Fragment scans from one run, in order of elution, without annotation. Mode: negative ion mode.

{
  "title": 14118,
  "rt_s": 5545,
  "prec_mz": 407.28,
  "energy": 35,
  "peaks": {"343.40": 7, "389.34": 100}
}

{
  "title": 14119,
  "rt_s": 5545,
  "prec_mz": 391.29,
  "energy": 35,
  "peaks": {"288.70": 4, "327.41": 24, "331.25": 5, "337.45": 5, "345.22": 100, "346.44": 6, "347.29": 6, "355.31": 7, "373.43": 55, "374.48": 11, "375.40": 8}
}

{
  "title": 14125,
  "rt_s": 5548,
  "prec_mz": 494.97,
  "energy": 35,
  "peaks": {"431.10": 100}
}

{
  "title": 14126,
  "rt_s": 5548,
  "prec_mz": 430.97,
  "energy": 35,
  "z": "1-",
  "peaks": {"159.12": 9, "168.96": 61, "269.10": 8, "281.02": 100, "286.34": 8, "339.28": 7, "386.63": 10, "387.30": 8, "399.31": 32, "403.33": 6, "412.39": 19, "413.25": 37, "414.21": 6, "431.15": 6}
}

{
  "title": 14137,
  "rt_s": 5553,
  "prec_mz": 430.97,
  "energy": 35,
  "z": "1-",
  "peaks": {"168.96": 97, "221.13": 11, "231.09": 31, "269.15": 19, "281.06": 100, "282.01": 14, "346.75": 14, "386.39": 30, "387.40": 17, "394.27": 14, "399.33": 23, "408.49": 12, "412.66": 50, "430.93": 15}
}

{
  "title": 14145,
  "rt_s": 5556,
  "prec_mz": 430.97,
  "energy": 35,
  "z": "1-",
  "peaks": {"135.15": 11, "169.01": 100, "231.02": 12, "239.40": 8, "261.06": 13, "269.14": 11, "281.11": 54, "386.99": 28, "395.25": 33, "399.37": 8, "412.37": 26, "413.29": 32, "414.26": 21, "431.09": 11}
}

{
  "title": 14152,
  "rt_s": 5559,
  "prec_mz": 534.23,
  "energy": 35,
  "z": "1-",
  "peaks": {"406.54": 15, "416.55": 15, "433.36": 15, "453.25": 20, "488.58": 21, "496.37": 50, "498.13": 100, "499.21": 14, "502.15": 30, "514.44": 18, "515.76": 40, "516.48": 22, "517.50": 66, "518.85": 14}
}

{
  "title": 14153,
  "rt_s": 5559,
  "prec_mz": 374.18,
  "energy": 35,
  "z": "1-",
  "peaks": {"205.47": 6, "244.17": 8, "259.21": 6, "276.33": 8, "284.26": 46, "288.40": 6, "302.29": 17, "313.57": 7, "328.27": 7, "330.08": 40, "337.34": 4, "345.34": 5, "355.33": 100, "356.33": 63}
}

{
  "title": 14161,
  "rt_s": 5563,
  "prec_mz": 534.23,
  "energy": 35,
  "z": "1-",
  "peaks": {"207.30": 17, "245.24": 23, "282.15": 16, "284.98": 43, "286.78": 63, "299.15": 15, "312.61": 22, "446.99": 18, "447.68": 19, "488.71": 17, "496.38": 26, "498.33": 100, "516.26": 42, "517.26": 30}
}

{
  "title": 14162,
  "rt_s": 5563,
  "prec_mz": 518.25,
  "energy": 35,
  "peaks": {"430.29": 18, "444.19": 8, "464.43": 14, "471.05": 11, "472.31": 22, "474.32": 20, "475.38": 21, "482.19": 19, "490.14": 11, "499.64": 8, "500.54": 28, "501.52": 100, "503.46": 42, "504.47": 14}
}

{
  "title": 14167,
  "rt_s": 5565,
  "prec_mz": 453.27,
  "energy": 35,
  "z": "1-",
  "peaks": {"287.21": 4, "407.45": 100, "409.39": 5, "435.24": 7}
}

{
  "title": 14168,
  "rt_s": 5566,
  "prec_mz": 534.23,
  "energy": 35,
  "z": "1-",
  "peaks": {"242.93": 17, "271.14": 18, "355.29": 20, "405.30": 16, "484.02": 15, "489.65": 22, "493.01": 23, "496.16": 38, "497.25": 42, "498.36": 100, "515.58": 55, "516.39": 37, "517.62": 50, "518.54": 22}
}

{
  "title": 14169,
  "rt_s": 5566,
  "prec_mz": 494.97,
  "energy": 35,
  "peaks": {"431.01": 100, "456.23": 4, "476.53": 4}
}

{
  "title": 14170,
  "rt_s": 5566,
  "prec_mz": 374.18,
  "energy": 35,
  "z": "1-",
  "peaks": {"209.90": 10, "233.34": 5, "236.15": 4, "270.48": 7, "284.39": 30, "314.26": 10, "316.48": 7, "330.23": 41, "338.07": 9, "345.31": 8, "354.77": 6, "355.44": 100, "356.33": 46, "357.10": 17}
}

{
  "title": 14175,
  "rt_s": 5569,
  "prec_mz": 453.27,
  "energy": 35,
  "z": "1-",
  "peaks": {"407.45": 100, "409.22": 4, "435.16": 9}
}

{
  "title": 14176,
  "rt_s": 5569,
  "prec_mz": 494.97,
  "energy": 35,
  "peaks": {"431.07": 100, "456.28": 4, "476.60": 4, "477.49": 4}
}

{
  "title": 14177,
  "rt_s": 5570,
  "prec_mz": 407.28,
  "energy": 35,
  "peaks": {"329.37": 3, "343.44": 7, "389.37": 100}
}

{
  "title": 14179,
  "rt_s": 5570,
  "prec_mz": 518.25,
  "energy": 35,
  "peaks": {"197.17": 7, "264.92": 9, "356.07": 7, "359.44": 19, "446.53": 10, "455.39": 11, "464.44": 11, "472.82": 8, "474.06": 16, "475.42": 80, "479.96": 10, "500.47": 48, "501.53": 100, "503.60": 36}
}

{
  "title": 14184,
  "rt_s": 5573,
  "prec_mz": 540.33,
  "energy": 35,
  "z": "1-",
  "peaks": {"480.36": 100}
}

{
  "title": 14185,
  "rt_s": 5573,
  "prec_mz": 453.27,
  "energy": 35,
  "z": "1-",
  "peaks": {"407.34": 100, "435.25": 6}
}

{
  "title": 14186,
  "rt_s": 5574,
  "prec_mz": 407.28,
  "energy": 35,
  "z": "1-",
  "peaks": {"343.39": 8, "389.35": 100}
}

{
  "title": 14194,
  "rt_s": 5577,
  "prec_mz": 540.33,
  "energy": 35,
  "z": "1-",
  "peaks": {"480.36": 100}
}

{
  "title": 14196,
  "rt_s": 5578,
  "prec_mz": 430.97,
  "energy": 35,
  "peaks": {"169.06": 94, "231.16": 36, "269.19": 50, "273.00": 13, "281.08": 100, "339.35": 20, "342.49": 15, "367.45": 14, "384.57": 23, "387.70": 19, "394.31": 13, "411.24": 22, "412.21": 13, "413.15": 72}
}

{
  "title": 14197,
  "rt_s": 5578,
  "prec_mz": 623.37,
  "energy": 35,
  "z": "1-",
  "peaks": {"255.19": 7, "480.46": 100, "484.50": 8, "503.09": 5, "509.34": 3, "516.54": 3, "534.52": 3, "568.67": 3, "573.39": 4, "577.26": 6, "579.00": 23, "591.44": 6, "604.78": 7}
}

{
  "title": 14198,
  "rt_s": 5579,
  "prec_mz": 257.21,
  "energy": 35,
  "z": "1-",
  "peaks": {"124.25": 10, "125.11": 10, "151.14": 12, "160.95": 10, "163.02": 18, "172.97": 14, "179.19": 16, "195.16": 21, "211.13": 97, "213.12": 71, "213.99": 9, "221.06": 26, "239.12": 100, "241.03": 22}
}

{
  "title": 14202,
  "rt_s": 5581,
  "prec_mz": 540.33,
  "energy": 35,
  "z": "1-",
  "peaks": {"480.34": 100}
}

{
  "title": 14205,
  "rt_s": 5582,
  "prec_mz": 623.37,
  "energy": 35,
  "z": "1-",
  "peaks": {"369.14": 3, "439.17": 3, "480.36": 100, "503.35": 7, "513.41": 5, "535.39": 3, "560.33": 5, "578.09": 4, "579.05": 12, "604.41": 7, "605.30": 12, "606.84": 4}
}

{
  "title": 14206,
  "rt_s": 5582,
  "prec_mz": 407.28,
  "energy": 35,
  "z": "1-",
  "peaks": {"343.37": 7, "389.36": 100}
}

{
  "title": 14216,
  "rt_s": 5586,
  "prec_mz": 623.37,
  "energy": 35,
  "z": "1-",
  "peaks": {"255.34": 4, "293.45": 4, "480.46": 100, "507.38": 4, "569.34": 3, "577.26": 3, "579.33": 6, "605.76": 6}
}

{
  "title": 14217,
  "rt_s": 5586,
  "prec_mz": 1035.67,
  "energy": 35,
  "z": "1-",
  "peaks": {"582.80": 100, "661.70": 27, "728.01": 10, "801.37": 16, "806.40": 18, "845.03": 83, "879.85": 18, "942.05": 49, "1011.15": 13, "1017.10": 85, "1017.72": 74, "1035.61": 51}
}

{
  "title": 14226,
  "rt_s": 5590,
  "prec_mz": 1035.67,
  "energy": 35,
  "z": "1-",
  "peaks": {"445.63": 67, "570.92": 64, "704.94": 25, "712.42": 16, "820.75": 10, "855.88": 49, "890.49": 54, "950.88": 36, "991.78": 85, "1017.69": 100}
}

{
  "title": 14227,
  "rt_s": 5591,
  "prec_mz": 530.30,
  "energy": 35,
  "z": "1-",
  "peaks": {"349.38": 3, "367.34": 5, "434.45": 4, "480.37": 100, "494.32": 8, "512.29": 11, "513.04": 3}
}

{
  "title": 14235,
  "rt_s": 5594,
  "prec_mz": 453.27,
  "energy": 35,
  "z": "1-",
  "peaks": {"407.32": 100, "435.04": 4}
}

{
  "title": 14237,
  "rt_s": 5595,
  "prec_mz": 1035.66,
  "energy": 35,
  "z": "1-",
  "peaks": {"382.19": 66, "601.60": 67, "675.04": 23, "704.84": 38, "793.45": 25, "913.51": 100, "985.05": 69}
}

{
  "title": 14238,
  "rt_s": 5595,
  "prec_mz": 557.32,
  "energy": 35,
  "peaks": {"345.51": 6, "354.76": 9, "372.12": 7, "391.39": 8, "411.95": 8, "429.52": 7, "431.46": 6, "468.82": 13, "480.40": 100, "493.26": 8, "495.28": 7, "513.96": 7, "539.75": 45, "555.41": 9}
}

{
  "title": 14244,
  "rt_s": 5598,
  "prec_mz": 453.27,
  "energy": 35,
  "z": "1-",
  "peaks": {"407.36": 100, "435.14": 4}
}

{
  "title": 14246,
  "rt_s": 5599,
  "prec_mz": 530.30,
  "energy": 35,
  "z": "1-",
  "peaks": {"479.90": 18, "480.51": 100, "482.81": 4, "486.46": 4, "494.34": 5, "501.47": 3, "512.48": 5}
}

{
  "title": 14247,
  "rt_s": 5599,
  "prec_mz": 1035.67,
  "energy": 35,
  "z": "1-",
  "peaks": {"529.09": 92, "794.23": 49, "915.52": 43, "958.68": 28, "966.43": 43, "995.15": 100, "1018.93": 30}
}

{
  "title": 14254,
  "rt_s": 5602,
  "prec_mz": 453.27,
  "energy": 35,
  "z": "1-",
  "peaks": {"407.35": 100, "435.04": 4}
}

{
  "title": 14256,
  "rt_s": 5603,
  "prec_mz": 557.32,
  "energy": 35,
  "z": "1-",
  "peaks": {"245.04": 8, "307.30": 12, "313.09": 9, "317.26": 13, "391.22": 8, "469.41": 12, "480.34": 100, "507.19": 21, "511.33": 31, "513.23": 37, "521.11": 9, "529.73": 8, "539.39": 23, "542.38": 8}
}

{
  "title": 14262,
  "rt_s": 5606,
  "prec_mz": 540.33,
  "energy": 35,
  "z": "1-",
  "peaks": {"480.38": 100}
}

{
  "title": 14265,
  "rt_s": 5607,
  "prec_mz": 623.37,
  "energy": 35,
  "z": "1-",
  "peaks": {"255.31": 5, "315.16": 6, "480.41": 100, "503.27": 3, "579.63": 6, "604.52": 5}
}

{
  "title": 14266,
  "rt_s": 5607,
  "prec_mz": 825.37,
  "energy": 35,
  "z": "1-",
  "peaks": {"267.82": 4, "269.06": 100, "311.08": 3, "443.04": 6, "545.18": 18, "563.26": 34, "693.55": 57, "780.94": 6, "807.81": 3}
}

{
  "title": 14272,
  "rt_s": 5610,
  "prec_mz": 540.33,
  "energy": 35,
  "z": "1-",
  "peaks": {"480.37": 100}
}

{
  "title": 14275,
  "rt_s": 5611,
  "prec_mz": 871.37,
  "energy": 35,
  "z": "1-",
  "peaks": {"375.43": 41, "548.58": 43, "580.65": 43, "613.22": 55, "614.03": 40, "639.88": 34, "739.78": 46, "753.98": 40, "770.57": 100, "826.40": 57, "841.66": 58, "843.59": 36, "852.53": 34, "853.94": 74}
}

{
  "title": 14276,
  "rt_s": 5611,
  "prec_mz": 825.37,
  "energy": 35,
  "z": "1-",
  "peaks": {"268.06": 4, "269.06": 100, "311.11": 7, "443.20": 9, "545.32": 17, "563.23": 53, "675.48": 7, "693.36": 57}
}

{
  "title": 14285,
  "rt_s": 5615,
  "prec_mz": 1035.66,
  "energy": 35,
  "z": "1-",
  "peaks": {"383.40": 39, "591.51": 78, "625.35": 19, "679.52": 15, "704.81": 6, "743.37": 38, "812.31": 25, "918.83": 36, "931.24": 100, "947.68": 11, "1017.61": 44, "1019.97": 57}
}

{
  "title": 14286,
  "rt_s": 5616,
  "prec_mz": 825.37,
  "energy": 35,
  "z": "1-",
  "peaks": {"269.07": 100, "311.17": 5, "443.26": 10, "545.20": 14, "563.20": 46, "693.50": 45}
}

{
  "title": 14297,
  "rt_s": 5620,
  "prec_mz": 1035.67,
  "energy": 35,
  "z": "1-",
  "peaks": {"625.48": 10, "819.44": 100, "991.46": 25, "1013.03": 23, "1018.76": 18}
}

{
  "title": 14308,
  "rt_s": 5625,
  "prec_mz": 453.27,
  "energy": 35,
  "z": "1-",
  "peaks": {"407.36": 100, "435.24": 4}
}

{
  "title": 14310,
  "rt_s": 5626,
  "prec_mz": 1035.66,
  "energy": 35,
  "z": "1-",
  "peaks": {"479.62": 60, "650.57": 100, "687.53": 64, "715.65": 61, "777.64": 39, "897.68": 96, "907.10": 73}
}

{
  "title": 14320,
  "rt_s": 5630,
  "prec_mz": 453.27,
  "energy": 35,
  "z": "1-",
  "peaks": {"407.33": 100, "435.14": 4}
}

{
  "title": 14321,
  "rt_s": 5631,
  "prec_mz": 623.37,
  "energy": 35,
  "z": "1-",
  "peaks": {"255.33": 6, "329.29": 4, "480.41": 100, "561.65": 3, "587.51": 5}
}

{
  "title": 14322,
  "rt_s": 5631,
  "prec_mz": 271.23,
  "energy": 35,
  "peaks": {"181.23": 5, "197.24": 3, "209.21": 3, "211.38": 6, "225.15": 89, "226.92": 17, "235.25": 18, "243.10": 5, "251.28": 9, "253.14": 100, "255.01": 8}
}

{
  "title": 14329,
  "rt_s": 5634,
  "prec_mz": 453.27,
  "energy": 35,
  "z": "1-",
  "peaks": {"407.39": 100, "435.23": 5}
}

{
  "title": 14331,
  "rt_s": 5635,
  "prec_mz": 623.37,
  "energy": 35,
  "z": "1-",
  "peaks": {"413.33": 5, "434.46": 3, "480.34": 100, "481.03": 9, "509.41": 5, "579.62": 7, "604.96": 7}
}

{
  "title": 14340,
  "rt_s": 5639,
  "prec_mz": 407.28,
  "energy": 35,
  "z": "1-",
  "peaks": {"329.34": 3, "343.40": 11, "389.35": 100}
}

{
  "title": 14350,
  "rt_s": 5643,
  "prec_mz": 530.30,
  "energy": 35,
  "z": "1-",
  "peaks": {"434.61": 3, "479.85": 9, "480.49": 100, "512.14": 9}
}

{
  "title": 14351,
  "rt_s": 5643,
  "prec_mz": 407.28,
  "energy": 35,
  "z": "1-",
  "peaks": {"329.38": 3, "343.40": 10, "389.32": 100}
}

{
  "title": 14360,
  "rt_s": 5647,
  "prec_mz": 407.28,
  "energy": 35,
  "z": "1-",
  "peaks": {"329.39": 3, "343.32": 8, "389.33": 100}
}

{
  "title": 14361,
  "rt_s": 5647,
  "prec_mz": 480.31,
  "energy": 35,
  "peaks": {"224.02": 3, "255.23": 100}
}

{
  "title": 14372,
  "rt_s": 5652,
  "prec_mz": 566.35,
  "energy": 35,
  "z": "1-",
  "peaks": {"506.50": 31, "507.38": 100}
}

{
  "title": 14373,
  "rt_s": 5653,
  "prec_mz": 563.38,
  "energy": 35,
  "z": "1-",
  "peaks": {"269.04": 100, "270.25": 8, "311.00": 6, "391.40": 4, "413.24": 4, "431.20": 14, "443.34": 7, "517.13": 10, "542.92": 3, "545.46": 3}
}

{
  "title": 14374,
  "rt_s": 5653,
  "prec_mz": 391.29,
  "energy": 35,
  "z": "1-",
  "peaks": {"327.35": 16, "332.15": 4, "337.34": 5, "345.30": 100, "347.25": 6, "355.43": 5, "357.45": 3, "371.33": 7, "372.40": 8, "373.30": 76, "374.37": 5}
}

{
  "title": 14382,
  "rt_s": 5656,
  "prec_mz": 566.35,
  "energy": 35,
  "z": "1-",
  "peaks": {"506.50": 32, "507.40": 100, "549.44": 3}
}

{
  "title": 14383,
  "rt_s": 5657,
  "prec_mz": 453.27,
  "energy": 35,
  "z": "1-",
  "peaks": {"407.35": 100, "435.03": 5}
}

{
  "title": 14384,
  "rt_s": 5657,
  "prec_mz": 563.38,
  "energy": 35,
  "peaks": {"269.05": 100, "270.08": 12, "311.07": 5, "312.19": 3, "431.26": 18, "432.32": 3, "443.35": 7, "517.22": 5, "545.46": 4}
}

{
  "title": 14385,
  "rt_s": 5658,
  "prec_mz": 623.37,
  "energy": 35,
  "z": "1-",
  "peaks": {"187.09": 12, "311.21": 6, "333.22": 7, "366.23": 30, "449.19": 10, "452.15": 9, "453.09": 7, "472.56": 5, "480.45": 100, "577.24": 16, "579.06": 8, "586.61": 4, "587.60": 4, "605.21": 19}
}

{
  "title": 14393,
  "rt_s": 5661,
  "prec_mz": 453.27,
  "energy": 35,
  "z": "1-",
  "peaks": {"407.35": 100, "435.16": 5}
}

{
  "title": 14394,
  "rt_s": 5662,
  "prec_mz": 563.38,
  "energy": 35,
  "peaks": {"269.13": 100, "270.11": 6, "391.33": 3, "425.43": 4, "431.12": 12, "545.48": 5}
}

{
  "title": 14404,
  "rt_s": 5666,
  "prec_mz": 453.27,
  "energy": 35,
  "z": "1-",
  "peaks": {"407.44": 100, "435.13": 5}
}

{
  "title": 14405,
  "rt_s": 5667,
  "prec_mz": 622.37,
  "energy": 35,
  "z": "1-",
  "peaks": {"187.14": 47, "195.95": 10, "230.21": 7, "307.34": 11, "309.18": 11, "324.40": 7, "366.25": 51, "452.29": 31, "480.46": 100, "577.45": 8, "579.16": 8, "605.13": 15, "605.77": 21, "608.62": 7}
}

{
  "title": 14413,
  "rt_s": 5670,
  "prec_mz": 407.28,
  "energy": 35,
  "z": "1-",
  "peaks": {"343.33": 7, "389.35": 100}
}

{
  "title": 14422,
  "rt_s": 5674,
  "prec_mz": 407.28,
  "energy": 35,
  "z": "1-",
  "peaks": {"343.33": 7, "389.35": 100}
}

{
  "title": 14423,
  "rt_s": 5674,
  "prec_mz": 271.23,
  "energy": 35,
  "peaks": {"197.00": 5, "208.78": 5, "225.05": 100, "227.08": 21, "227.99": 3, "228.99": 7, "243.08": 3, "253.19": 46, "255.14": 7}
}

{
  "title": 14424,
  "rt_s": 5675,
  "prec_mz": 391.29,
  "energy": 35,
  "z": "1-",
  "peaks": {"236.25": 4, "327.38": 17, "329.09": 3, "337.33": 12, "344.74": 9, "345.35": 100, "347.40": 3, "373.23": 73, "374.30": 9, "375.11": 5}
}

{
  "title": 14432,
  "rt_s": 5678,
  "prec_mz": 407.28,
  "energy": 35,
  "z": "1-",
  "peaks": {"343.33": 6, "389.33": 100}
}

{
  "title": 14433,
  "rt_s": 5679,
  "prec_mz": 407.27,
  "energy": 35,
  "peaks": {"343.42": 7, "389.34": 100}
}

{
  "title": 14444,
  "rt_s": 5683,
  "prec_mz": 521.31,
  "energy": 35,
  "peaks": {"174.96": 4, "361.38": 9, "429.45": 52, "447.36": 100, "467.46": 4, "503.63": 4}
}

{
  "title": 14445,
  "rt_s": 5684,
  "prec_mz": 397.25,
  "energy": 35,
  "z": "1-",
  "peaks": {"194.94": 11, "249.25": 9, "251.11": 8, "311.10": 11, "325.46": 25, "335.22": 12, "343.25": 66, "353.25": 57, "354.04": 16, "361.24": 17, "369.38": 19, "377.43": 10, "379.18": 100, "380.02": 20}
}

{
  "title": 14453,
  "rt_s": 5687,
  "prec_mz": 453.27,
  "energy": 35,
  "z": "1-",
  "peaks": {"407.37": 100, "435.13": 5}
}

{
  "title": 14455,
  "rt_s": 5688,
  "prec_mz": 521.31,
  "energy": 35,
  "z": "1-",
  "peaks": {"175.10": 4, "361.40": 13, "429.38": 65, "447.39": 100}
}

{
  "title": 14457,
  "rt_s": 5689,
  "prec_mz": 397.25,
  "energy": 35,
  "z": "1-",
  "peaks": {"131.04": 6, "195.02": 7, "223.29": 8, "242.89": 8, "323.15": 6, "325.31": 8, "335.58": 8, "343.43": 100, "351.34": 23, "353.19": 68, "356.18": 10, "359.09": 24, "377.32": 6, "379.19": 35}
}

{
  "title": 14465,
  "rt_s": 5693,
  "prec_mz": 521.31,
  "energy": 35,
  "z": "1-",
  "peaks": {"175.04": 4, "361.42": 13, "429.43": 68, "447.37": 100, "467.45": 5, "503.60": 3}
}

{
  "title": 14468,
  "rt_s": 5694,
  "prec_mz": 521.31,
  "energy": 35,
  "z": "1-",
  "peaks": {"361.39": 4, "362.44": 11, "429.32": 22, "430.41": 68, "447.40": 21, "448.38": 100, "468.17": 4, "504.34": 6}
}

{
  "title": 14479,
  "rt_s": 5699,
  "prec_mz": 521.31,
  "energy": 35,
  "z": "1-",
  "peaks": {"175.05": 5, "176.04": 6, "361.66": 7, "362.43": 6, "429.29": 10, "430.37": 68, "447.43": 21, "448.49": 100, "468.43": 4, "503.60": 3, "504.42": 5}
}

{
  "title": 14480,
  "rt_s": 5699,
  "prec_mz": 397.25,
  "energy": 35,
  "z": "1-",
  "peaks": {"257.34": 16, "271.29": 6, "307.19": 14, "313.07": 10, "325.14": 10, "335.49": 5, "337.23": 12, "343.30": 100, "351.52": 12, "353.30": 41, "361.11": 16, "361.80": 7, "378.91": 78, "379.66": 50}
}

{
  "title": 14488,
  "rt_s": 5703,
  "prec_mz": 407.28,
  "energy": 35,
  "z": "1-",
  "peaks": {"329.41": 3, "343.31": 6, "389.34": 100}
}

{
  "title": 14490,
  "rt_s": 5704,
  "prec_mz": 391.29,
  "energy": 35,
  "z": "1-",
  "peaks": {"323.21": 3, "327.43": 26, "331.14": 3, "337.25": 8, "345.24": 100, "346.98": 3, "372.71": 9, "373.34": 60, "374.40": 6, "375.36": 14}
}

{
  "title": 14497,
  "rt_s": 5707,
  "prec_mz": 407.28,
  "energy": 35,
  "peaks": {"343.43": 8, "389.36": 100}
}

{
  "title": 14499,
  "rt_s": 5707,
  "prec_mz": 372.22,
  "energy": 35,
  "peaks": {"150.94": 9, "176.06": 8, "177.20": 10, "185.91": 10, "203.25": 8, "217.18": 13, "220.15": 5, "254.31": 6, "271.23": 77, "286.23": 6, "310.18": 14, "328.32": 100, "354.06": 30, "356.14": 4}
}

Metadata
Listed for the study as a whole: Petroselinum crispum, blank sample
Mass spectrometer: LTQ-FT (Thermo Fisher Scientific)
Sample: treatment: cultivation shelf grown; organism: Petroselinum crispum; cultivar: Paramount; tissue: root
Data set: LC-MS analysis of parsley
Accession: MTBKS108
